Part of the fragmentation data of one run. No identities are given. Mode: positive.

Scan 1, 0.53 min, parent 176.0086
76.998:5 77.999:7 86.002:30 86.994:10 95.008:100 96.005:5 96.116:4 97.003:5 100.986:7 104.015:41 107.005:13 119.998:5 125.007:10 146.006:11

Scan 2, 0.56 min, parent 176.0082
71.007:5 73.980:4 76.996:5 86.004:25 86.995:12 95.009:100 95.999:4 104.014:51 106.999:7 116.005:55 117.002:4 118.003:5 125.010:16 126.012:5

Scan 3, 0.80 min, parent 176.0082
77.988:9 86.001:11 95.008:100 95.089:5 96.003:10 104.015:47 106.997:4 108.009:6 116.007:30 118.995:5 125.008:12 146.004:16

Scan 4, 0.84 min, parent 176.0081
76.993:6 78.988:5 86.003:34 95.009:100 95.999:6 99.000:6 100.980:8 103.998:7 104.012:35 107.002:14 115.987:4 116.007:17 125.010:19 146.008:19

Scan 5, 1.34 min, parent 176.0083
77.985:9 80.062:3 81.881:11 86.003:80 86.994:5 95.009:100 95.992:5 103.911:4 104.015:74 106.999:7 116.006:34 125.010:13 136.950:4 146.007:18

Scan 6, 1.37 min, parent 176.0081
77.000:10 86.005:37 87.991:8 95.008:100 104.015:52 108.003:13 116.005:35 118.002:11 118.946:5 119.998:7 125.010:32 129.005:5 131.829:6 146.007:29

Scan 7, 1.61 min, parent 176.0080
76.997:4 86.002:22 86.991:8 88.000:5 94.973:4 95.009:100 95.046:4 95.997:18 104.014:51 107.003:4 116.007:36 120.960:4 125.009:13 146.007:17

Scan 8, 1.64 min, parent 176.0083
85.987:8 86.004:18 86.992:13 87.930:7 91.913:6 95.009:100 104.013:53 107.001:10 107.993:7 116.006:59 116.994:5 126.994:7 137.053:7 146.005:16

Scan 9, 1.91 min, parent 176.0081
76.997:8 77.987:6 86.004:32 86.992:13 94.980:4 95.009:100 96.998:3 102.951:4 103.988:4 104.014:40 116.005:19 117.001:3 125.009:10 137.002:4

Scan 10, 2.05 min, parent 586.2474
121.068:36 137.058:17 149.032:13 149.059:65 150.061:14 153.091:35 165.101:13 177.055:28 181.087:47 191.070:15 192.069:14 209.081:100 210.088:16 341.138:12

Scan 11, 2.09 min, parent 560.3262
79.054:13 89.063:13 117.055:12 131.049:10 133.089:24 136.068:12 137.059:28 151.094:10 305.159:15 343.068:12 349.196:14 543.304:100 544.310:29 560.328:19

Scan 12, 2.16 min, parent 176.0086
73.989:4 86.003:37 86.991:5 95.010:100 96.005:20 97.004:11 97.994:7 104.014:57 106.946:4 106.999:8 116.007:52 116.993:7 125.011:14 146.008:11

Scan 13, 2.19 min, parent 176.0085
69.993:6 72.989:6 81.994:5 86.003:42 86.994:36 95.009:100 95.998:14 103.991:10 104.015:60 105.015:4 116.005:42 125.010:21 137.002:5 146.007:25

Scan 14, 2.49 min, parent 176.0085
69.982:3 77.991:9 86.003:43 86.992:6 94.964:4 95.009:100 96.003:15 104.013:35 107.002:3 110.985:3 116.007:22 116.111:3 125.011:6 146.008:8

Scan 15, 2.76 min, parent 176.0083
76.998:15 77.988:7 86.003:17 86.992:9 88.004:5 95.009:100 96.002:15 97.007:6 99.005:5 104.015:51 107.001:8 116.006:54 125.013:12 146.007:13

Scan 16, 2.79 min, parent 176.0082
76.998:7 86.002:45 86.994:22 95.010:100 95.999:21 97.994:5 104.014:62 107.001:12 107.993:9 116.007:38 125.011:24 137.009:5 137.999:5 146.010:22

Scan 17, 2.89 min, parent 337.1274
105.045:8 135.045:13 160.094:7 165.053:16 166.065:8 179.108:6 192.038:8 193.054:38 212.071:10 221.046:100 222.049:11 235.095:7 253.072:80 254.075:11

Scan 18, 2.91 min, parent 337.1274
105.032:17 122.036:16 135.055:10 137.061:5 151.035:12 155.977:7 165.057:20 174.065:5 193.053:24 221.046:100 222.050:13 239.050:10 253.072:54 277.108:6

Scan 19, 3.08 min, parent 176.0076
85.918:4 86.003:27 86.995:6 87.997:7 95.009:100 96.000:15 104.014:59 107.001:8 111.022:5 116.005:22 124.928:4 125.011:17 129.007:6 146.009:17

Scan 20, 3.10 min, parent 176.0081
76.992:3 79.020:3 86.003:29 86.992:9 95.008:100 96.000:18 98.964:3 104.015:18 107.002:9 116.006:30 116.986:3 125.011:9 137.003:3 146.008:13

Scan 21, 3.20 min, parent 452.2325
286.095:3 300.111:6 301.123:13 338.135:3 351.136:3 352.145:4 364.237:3 365.154:7 366.160:34 367.160:11 380.178:28 381.183:17 394.199:4 452.234:100

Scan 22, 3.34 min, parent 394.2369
96.093:3 158.059:4 173.083:23 174.087:3 186.091:26 187.099:6 200.109:3 228.147:3 256.128:4 257.140:3 272.161:3 310.179:7 376.229:4 394.240:100

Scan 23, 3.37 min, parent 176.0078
76.996:5 86.005:44 86.997:6 87.928:3 95.008:100 96.008:14 104.015:31 109.987:4 116.007:30 117.003:3 120.968:5 125.012:4 146.005:8 156.978:4

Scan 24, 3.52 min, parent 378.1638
98.976:45 134.996:19 153.008:17 158.999:16 161.014:50 207.053:28 225.090:82 239.045:49 245.069:28 257.055:29 273.120:35 282.123:36 335.100:17 339.157:100

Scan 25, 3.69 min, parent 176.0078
76.998:25 86.003:22 86.994:21 95.011:100 95.996:12 97.003:7 102.104:6 104.016:69 105.013:10 107.000:7 109.141:3 116.006:81 125.007:15 156.983:8

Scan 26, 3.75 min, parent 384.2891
158.062:2 159.067:2 172.076:1 173.083:19 174.086:2 186.092:37 187.098:9 200.109:5 214.121:1 228.140:3 254.155:1 366.281:100 367.287:14 384.293:11

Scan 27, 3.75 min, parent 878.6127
308.200:100 309.203:15 326.210:3 448.801:2 593.412:11 594.418:3

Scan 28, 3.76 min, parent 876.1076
308.200:100 314.194:9 314.697:6 323.204:25 323.703:11 447.799:72 448.301:42 448.801:15 456.803:15 457.306:12 590.405:37 590.906:27 591.408:13 593.414:6

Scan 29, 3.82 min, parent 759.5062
129.092:2 173.082:6 186.092:6 256.132:8 380.199:2 380.260:100 381.263:22 382.275:46 383.282:2

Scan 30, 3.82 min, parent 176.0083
86.003:15 86.987:8 94.984:14 95.009:100 104.014:29 107.000:17 113.016:8 115.844:4 116.005:42 117.998:7 122.032:7 125.011:17 146.007:5 147.003:6

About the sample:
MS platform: Maxis II HD Bruker q-TOF
Run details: run type: standard; material: 3-(3-methylbut-2-enyl)purin-6-amine
Project: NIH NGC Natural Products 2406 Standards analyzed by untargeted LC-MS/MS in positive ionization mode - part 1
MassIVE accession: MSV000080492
